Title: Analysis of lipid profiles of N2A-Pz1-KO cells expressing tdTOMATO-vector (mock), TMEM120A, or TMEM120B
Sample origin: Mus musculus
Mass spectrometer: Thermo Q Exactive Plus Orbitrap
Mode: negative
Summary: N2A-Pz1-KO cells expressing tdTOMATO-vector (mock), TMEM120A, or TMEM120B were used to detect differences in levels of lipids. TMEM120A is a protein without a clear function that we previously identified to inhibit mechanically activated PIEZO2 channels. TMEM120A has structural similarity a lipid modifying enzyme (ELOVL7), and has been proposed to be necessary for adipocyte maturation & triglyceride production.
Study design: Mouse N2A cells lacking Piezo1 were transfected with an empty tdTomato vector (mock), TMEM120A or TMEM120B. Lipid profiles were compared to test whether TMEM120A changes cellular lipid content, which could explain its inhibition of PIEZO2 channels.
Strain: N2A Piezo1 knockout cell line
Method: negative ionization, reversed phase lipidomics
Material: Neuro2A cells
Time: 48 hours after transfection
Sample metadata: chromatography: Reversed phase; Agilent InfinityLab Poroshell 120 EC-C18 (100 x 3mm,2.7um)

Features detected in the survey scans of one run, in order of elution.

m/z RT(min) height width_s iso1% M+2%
971.7686 14.89 1.9e5 18 - -
1422.9539 14.89 1.6e5 14 - -
1047.5855 14.89 1.4e5 8 - -
814.6349 14.89 1.3e5 10 - -
239.1290 14.89 1.3e5 136 - -
1724.2129 14.89 1.2e5 18 - -
978.7213 14.89 1.1e5 10 - -
1073.6385 14.91 4.9e5 10 - -
683.5406 14.91 3.6e5 12 - -
954.7214 14.91 3.5e5 18 62 -
1023.8019 14.91 3.4e5 11 - -
788.6457 14.91 2.4e5 13 - -
710.5589 14.91 1.8e5 13 - -
725.9967 14.91 1.8e5 17 - -
682.6380 14.91 1.8e5 9 - -
970.7132 14.91 1.7e5 13 - -
570.5386 14.91 1.6e5 8 - -
996.6180 14.91 1.6e5 7 - -
711.4796 14.91 1.2e5 13 - -
713.5736 14.91 1.2e5 7 - -
721.6554 14.91 1.2e5 10 - -
942.7212 14.91 1.1e5 14 - -
812.6557 14.92 2.3e5 13 58 -
670.5907 14.92 2.1e5 8 - -
669.5672 14.92 1.6e5 9 - -
476.4552 14.92 1.4e5 8 - -
615.5130 14.92 1.4e5 11 - -
791.5659 14.92 1.2e5 5 - -
684.6350 14.92 1.1e5 11 - -
868.6446 14.92 1.1e5 7 - -
1722.2142 14.92 1.1e5 13 - -
1133.6463 14.92 1.1e5 11 - -
536.5487 14.93 5.1e5 13 18 -
699.9819 14.93 4.8e5 18 - -
761.6293 14.93 2.3e5 12 - -
1413.9838 14.93 1.8e5 16 92 -
1255.6221 14.93 1.7e5 11 70 -
689.5739 14.93 1.6e5 10 - -
501.4673 14.93 1.5e5 11 - -
624.5780 14.93 1.2e5 13 - -
751.5930 14.93 1.1e5 8 - -
924.7085 14.93 1.0e5 8 - -
1061.6181 14.93 1.0e5 8 - -
890.6881 14.93 9.7e4 13 - -
770.6899 14.93 8.0e4 8 - -
916.7038 14.95 3.3e5 18 - -
720.6516 14.95 3.0e5 13 - -
852.6541 14.95 2.7e5 9 56 -
760.3478 14.95 2.4e5 12 - -
1024.8053 14.95 2.3e5 13 - -
597.5570 14.95 2.2e5 9 - -
695.5844 14.95 2.2e5 13 53 -
915.7279 14.95 2.1e5 11 - -
769.6013 14.95 2.1e5 11 44 -
1135.3315 14.95 2.0e5 13 80 -
847.8637 14.95 1.9e5 10 - -
986.7081 14.95 1.3e5 13 - -
269.2123 14.95 1.3e5 354 - -
950.7262 14.95 1.0e5 11 - -
871.6296 14.95 9.1e4 8 - -
967.7241 14.95 9.0e4 6 - -
885.5529 14.95 8.0e4 10 - -
437.4362 14.96 2.8e5 11 35 -
233.1547 14.96 1.7e5 267 - -
831.8190 14.96 1.6e5 13 59 -
623.1135 14.96 1.4e5 8 - -
429.0506 14.96 1.1e5 85 - -
891.6844 14.96 9.6e4 13 - -
1375.9599 14.98 2.4e5 18 76 -
819.8305 14.98 2.1e5 11 - -
463.4518 14.98 1.9e5 12 - -
625.5958 14.98 1.7e5 9 - -
656.5984 14.98 1.4e5 11 - -
1473.9775 14.98 1.0e5 9 - -
881.6630 14.98 9.4e4 7 - -
1188.2064 14.98 9.0e4 6 - -
368.3614 14.98 9.0e4 30 - -
713.9969 14.99 5.3e5 17 - -
639.5568 14.99 3.9e5 17 47 -
648.6312 14.99 3.6e5 9 - -
733.5997 14.99 3.6e5 13 49 -
676.6264 14.99 2.6e5 11 - -
623.5752 14.99 2.4e5 10 - -
848.8667 14.99 1.4e5 10 - -
901.7405 14.99 1.3e5 15 - -
665.5722 14.99 1.2e5 12 - -
290.9688 14.99 8.4e4 8 - -
1451.9976 15.00 4.9e5 21 - -
549.5610 15.00 4.7e5 21 40 -
1012.7229 15.00 3.8e5 15 - -
623.5884 15.00 3.3e5 10 - -
1129.5939 15.00 2.2e5 12 - -
830.6563 15.00 2.2e5 12 - -
790.6564 15.00 1.6e5 10 - -
396.3926 15.00 1.1e5 5 - -
1162.3540 15.00 1.1e5 12 - -
623.6516 15.00 1.0e5 5 - -
213.1497 15.00 9.4e4 254 - -
743.6415 15.02 5.4e5 12 55 -
726.5027 15.02 3.4e5 19 - -
700.4858 15.02 3.1e5 21 - -
914.7240 15.02 2.8e5 13 - -
693.6613 15.02 2.1e5 9 - -
490.8918 15.02 1.8e5 440 - -
820.8338 15.02 1.4e5 10 - -
880.6601 15.02 1.2e5 15 - -
624.1044 15.02 1.2e5 9 - -
708.6843 15.02 1.0e5 7 - -
1000.8065 15.02 9.9e4 9 - -
595.5417 15.02 9.7e4 34 - -
791.5660 15.02 8.1e4 31 - -
713.4949 15.03 5.7e5 16 42 -
906.6758 15.03 3.8e5 18 84 39
992.7360 15.03 3.3e5 15 68 -
638.6284 15.03 2.9e5 14 - -
775.6151 15.03 1.8e5 68 - -
651.9486 15.03 1.6e5 177 - -
1148.8421 15.03 1.5e5 11 121 -
685.5804 15.03 1.4e5 9 - -
689.5501 15.03 1.3e5 12 - -
677.6300 15.03 1.3e5 10 - -
855.6710 15.03 1.1e5 10 - -
293.1793 15.03 1.0e5 163 - -
1441.0026 15.03 9.6e4 12 - -
255.2398 15.03 6.9e4 13 - -
734.6674 15.05 6.0e5 9 49 -
1449.9808 15.05 2.2e5 26 105 -
1475.9941 15.05 1.3e5 23 - -
780.7110 15.05 8.7e4 9 - -
443.0664 15.05 8.1e4 9 - -
752.6799 15.05 7.7e4 5 - -
1453.0017 15.06 4.1e5 20 - -
692.6576 15.06 3.5e5 11 - -
459.3267 15.06 3.0e5 463 - -
648.6201 15.06 2.2e5 13 - -
1013.7265 15.06 2.1e5 14 - -
721.5994 15.06 1.4e5 8 - -
1162.8561 15.06 1.2e5 9 - -
907.7132 15.06 1.0e5 12 - -
241.0563 15.06 9.6e4 34 - -
740.6132 15.06 9.5e4 8 - -
959.7112 15.06 8.7e4 19 - -
1018.7509 15.06 7.9e4 8 - -
318.9046 15.06 6.7e4 171 - -
933.6933 15.07 4.6e5 17 57 -
240.9834 15.07 4.2e5 211 - -
1025.8176 15.07 4.1e5 11 77 -
727.0048 15.07 3.0e5 13 - -
241.0198 15.07 2.7e5 181 - -
645.5612 15.07 2.5e5 10 - -
686.5591 15.07 2.3e5 11 - -
725.4949 15.07 2.1e5 15 - -
659.5386 15.07 2.1e5 12 56 -
559.4709 15.07 2.1e5 10 - -
646.5647 15.07 1.9e5 7 - -
745.5988 15.07 1.5e5 8 - -
854.6681 15.07 1.5e5 13 - -
878.6672 15.07 1.4e5 12 - -
1442.0130 15.07 1.1e5 15 - -
932.6899 15.07 1.0e5 6 - -
820.6055 15.07 9.8e4 27 - -
980.7363 15.07 9.6e4 16 - -
1137.3443 15.07 9.0e4 8 - -
283.2560 15.07 9.0e4 49 - -
895.2639 15.07 9.0e4 22 - -
641.5728 15.09 2.5e5 9 39 -
700.9896 15.09 2.2e5 17 96 -
617.5287 15.09 2.2e5 14 - -
279.2330 15.09 1.6e5 254 - -
1150.3520 15.09 1.5e5 13 - -
754.6956 15.09 1.4e5 14 - -
788.6569 15.09 1.2e5 12 - -
897.6852 15.09 1.1e5 11 - -
688.5550 15.09 1.0e5 10 - -
547.5454 15.09 9.8e4 13 - -
624.9195 15.09 8.9e4 234 - -
1403.9910 15.10 6.0e5 19 - -
722.6675 15.10 3.7e5 12 60 -
685.5558 15.10 2.1e5 10 - -
739.6097 15.10 2.0e5 23 - -
513.4441 15.10 1.6e5 10 - -
771.6169 15.10 1.5e5 10 53 -
664.6244 15.10 9.3e4 11 - -
1377.9726 15.10 9.0e4 16 - -
637.6250 15.12 6.7e5 15 - -
428.8737 15.12 2.9e5 464 - -
801.8088 15.12 2.6e5 10 58 -
712.5744 15.12 1.5e5 11 53 -
1478.0103 15.12 1.5e5 23 83 92
737.6187 15.12 1.5e5 19 - -
667.6606 15.12 1.2e5 13 - -
898.6884 15.12 1.1e5 8 - -
715.6108 15.12 1.0e5 10 - -
1038.7383 15.12 8.8e4 15 - -
703.5894 15.12 8.1e4 6 - -
727.6100 15.12 8.0e4 13 - -
896.2572 15.12 7.9e4 36 - -
725.6420 15.12 7.9e4 8 - -
619.5254 15.12 7.7e4 7 - -
396.3926 15.12 7.1e4 14 - -
643.5440 15.13 1.9e5 13 50 -
945.7405 15.13 1.2e5 18 - -
618.5319 15.13 1.0e5 12 - -
1456.0264 15.15 5.4e5 20 - -
916.7401 15.15 4.5e5 15 - -
622.6146 15.15 2.9e5 10 - -
681.6780 15.15 1.7e5 15 44 -
668.5914 15.15 1.4e5 14 - -
918.7187 15.15 1.2e5 14 - -
711.6722 15.15 1.1e5 10 - -
492.8888 15.15 8.4e4 195 - -
640.5999 15.15 8.0e4 7 - -
789.6598 15.15 7.7e4 8 - -
503.4830 15.16 5.5e5 11 41 -
575.5772 15.16 5.0e5 13 45 -
1406.0076 15.16 2.6e5 18 - -
250.9761 15.16 2.0e5 131 - -
814.6717 15.16 1.9e5 12 - -
982.7519 15.16 1.4e5 17 55 -
579.5994 15.16 1.0e5 14 - -
693.6051 15.16 9.8e4 9 - -
711.5714 15.16 7.7e4 7 - -
738.5897 15.16 7.4e4 5 - -
890.7252 15.17 6.6e5 15 60 20
873.8675 15.17 1.1e5 11 78 -
613.5814 15.17 8.5e4 10 - -
893.6995 15.17 8.1e4 16 - -
798.7210 15.17 8.0e4 11 - -
994.2549 15.17 7.8e4 16 - -
1157.6243 15.19 6.9e5 12 61 18
563.5773 15.19 5.5e5 14 43 10
667.5879 15.19 3.3e5 14 - -
561.5616 15.19 2.5e5 15 44 -
1458.0376 15.19 2.3e5 19 - -
652.6249 15.19 1.7e5 11 - -
1481.0321 15.19 1.0e5 17 - -
768.7114 15.19 8.3e4 13 - -
695.6768 15.19 7.4e4 7 - -
211.1340 15.19 6.4e4 199 - -
1405.0037 15.20 4.8e5 19 - -
856.6834 15.20 2.3e5 13 50 -
1160.5990 15.20 2.1e5 9 57 -
727.5093 15.20 2.1e5 19 80 -
944.7370 15.20 2.0e5 19 - -
715.0042 15.20 1.7e5 22 - -
723.6153 15.20 1.1e5 13 - -
1407.0127 15.20 9.0e4 20 - -
473.2826 15.20 7.9e4 28 - -
257.2398 15.22 1.6e5 70 - -
703.5684 15.22 7.8e4 9 - -
697.5999 15.22 6.4e4 8 - -
736.6832 15.23 5.4e5 11 54 13
678.6422 15.23 5.2e5 10 51 -
1457.0322 15.23 3.8e5 19 - -
917.7435 15.23 2.8e5 15 - -
491.4832 15.23 2.3e5 10 34 -
259.9993 15.23 1.9e5 450 - -
653.6284 15.23 1.1e5 8 - -
779.6022 15.23 9.6e4 14 - -
908.6921 15.23 9.5e4 14 - -
694.6734 15.23 9.5e4 12 - -
1014.7383 15.23 9.1e4 14 54 -
1482.0407 15.23 9.0e4 21 96 -
529.4984 15.23 7.1e4 11 - -
591.6084 15.24 3.3e5 22 - -
1432.0252 15.24 2.4e5 25 - -
1040.7539 15.24 1.6e5 14 59 -
739.6576 15.24 1.0e5 8 - -
1257.6183 15.24 9.0e4 8 - -
1133.5808 15.24 8.7e4 10 - -
740.6602 15.24 7.7e4 8 - -
808.7421 15.24 6.9e4 10 - -
994.7510 15.26 1.1e5 15 - -
1459.0446 15.26 1.0e5 20 - -
857.6488 15.26 8.4e4 10 - -
849.6018 15.26 7.1e4 36 - -
771.5891 15.26 7.1e4 9 - -
1434.0370 15.26 7.0e4 22 - -
984.7676 15.27 5.9e5 17 59 -
935.7090 15.27 2.3e5 15 - -
961.7271 15.27 2.2e5 17 55 -
1020.7667 15.27 1.6e5 18 73 -
873.6857 15.27 9.5e4 8 - -
228.2050 15.27 6.5e4 226 - -
288.9977 15.29 8.1e4 255 - -
353.3424 15.29 7.1e4 61 - -
1433.0332 15.30 1.7e5 18 - -
782.7266 15.30 1.6e5 10 - -
592.6117 15.30 1.5e5 21 - -
773.6320 15.30 1.2e5 9 - -
443.0664 15.30 7.1e4 106 - -
687.5710 15.31 1.7e5 10 - -
799.6477 15.31 1.4e5 11 - -
288.9942 15.31 1.1e5 244 - -
741.6087 15.31 9.0e4 8 - -
899.7013 15.31 8.9e4 12 60 -
239.0957 15.31 7.1e4 57 - -
647.4658 15.31 6.8e4 75 - -
743.6313 15.31 6.5e4 8 - -
843.8575 15.33 1.8e5 12 64 -
738.7000 15.33 1.2e5 13 47 -
788.9772 15.33 7.4e4 35 - -
936.7100 15.34 1.1e5 15 - -
1010.7826 15.34 7.7e4 17 - -
283.2722 15.34 6.5e4 6 - -
713.5853 15.36 1.8e5 11 - -
669.6037 15.36 1.7e5 13 49 -
651.6043 15.36 1.1e5 13 - -
715.5090 15.36 1.0e5 20 67 -
568.4947 15.36 9.8e4 9 - -
783.7301 15.36 8.4e4 10 - -
800.6505 15.36 7.8e4 11 - -
695.6209 15.37 2.3e5 10 42 -
740.6051 15.37 1.7e5 11 - -
541.4752 15.37 1.7e5 10 55 32
671.5748 15.37 1.3e5 11 56 -
709.7091 15.37 9.1e4 11 - -
915.9140 15.37 8.6e4 11 80 -
724.7279 15.37 7.5e4 14 - -
1081.8828 15.37 6.4e4 8 - -
531.5142 15.39 4.3e5 12 38 -
766.6227 15.39 7.8e4 10 - -
479.4832 15.40 3.8e5 10 32 -
650.6456 15.40 3.7e5 10 41 -
587.5019 15.40 2.2e5 12 48 -
604.6117 15.40 8.7e4 12 - -
821.5683 15.40 8.6e4 40 58 -
267.1438 15.40 7.1e4 234 - -
752.7167 15.40 6.5e4 12 - -
288.0306 15.41 5.2e5 476 - -
617.6245 15.41 3.3e5 14 - -
620.6435 15.41 3.2e5 14 - -
723.7246 15.41 1.3e5 14 - -
919.7595 15.41 1.2e5 19 - -
764.7162 15.41 8.5e4 10 - -
589.5929 15.41 8.1e4 20 - -
739.6015 15.41 8.0e4 13 - -
725.6311 15.43 1.1e5 12 - -
972.7677 15.43 8.4e4 16 66 -
605.6239 15.44 4.2e5 14 47 -
603.6082 15.44 1.9e5 15 - -
796.7421 15.44 9.1e4 14 - -
834.7574 15.44 7.2e4 14 - -
918.7562 15.46 2.1e5 16 - -
618.6278 15.46 1.4e5 12 - -
799.7049 15.46 9.9e4 10 - -
816.7470 15.47 3.0e5 11 56 -
680.6575 15.47 1.3e5 9 60 -
901.7167 15.48 1.3e5 11 62 -
963.7428 15.48 1.2e5 13 - -
790.7317 15.48 8.6e4 12 72 -
1012.7983 15.50 4.4e5 18 63 -
960.7639 15.50 4.3e5 30 60 21
989.7579 15.50 1.4e5 15 - -
751.6487 15.50 1.2e5 13 44 -
944.7735 15.50 1.0e5 17 - -
255.2259 15.50 7.7e4 47 - -
519.5144 15.50 7.1e4 11 - -
825.7202 15.50 7.0e4 8 - -
1048.7976 15.51 9.5e4 17 62 -
621.6470 15.51 7.6e4 13 - -
633.6556 15.53 2.7e5 23 - -
801.6633 15.53 1.9e5 10 57 -
257.2398 15.53 1.5e5 14 - -
842.7644 15.53 1.0e5 10 - -
886.9073 15.53 9.1e4 11 - -
811.7612 15.53 7.4e4 13 - -
715.6021 15.54 2.8e5 13 - -
717.5980 15.54 9.9e4 8 54 -
767.7357 15.54 7.7e4 8 - -
1068.7873 15.54 7.3e4 16 - -
1015.7737 15.54 6.5e4 15 - -
742.6207 15.57 2.6e5 11 32 -
741.6171 15.57 2.1e5 10 - -
885.9038 15.57 1.5e5 12 - -
827.6788 15.57 1.4e5 13 - -
297.2434 15.57 1.4e5 294 - -
810.7577 15.57 1.1e5 10 - -
863.6962 15.58 2.0e5 12 60 24
792.6828 15.58 1.9e5 11 - -
768.6385 15.58 1.6e5 13 53 -
716.6055 15.58 1.6e5 9 - -
766.7317 15.58 1.2e5 11 - -
1038.8132 15.58 8.7e4 17 60 -
723.6520 15.60 1.5e5 12 47 -
697.6367 15.60 1.4e5 12 46 35
673.5925 15.60 1.2e5 11 54 -
803.6726 15.60 1.1e5 11 81 -
634.6590 15.60 1.1e5 24 - -
804.7470 15.61 8.0e4 12 - -
699.6078 15.61 7.5e4 13 - -
791.6794 15.62 3.1e5 12 - -
257.2397 15.62 1.5e5 3 - -
828.6815 15.62 8.3e4 11 - -
507.5144 15.64 1.4e5 12 47 -
765.7732 15.64 1.1e5 14 51 -
559.5459 15.65 7.7e4 11 - -
648.6745 15.67 1.7e5 15 30 -
753.6642 15.67 1.2e5 11 - -
313.1646 15.67 7.8e4 182 - -
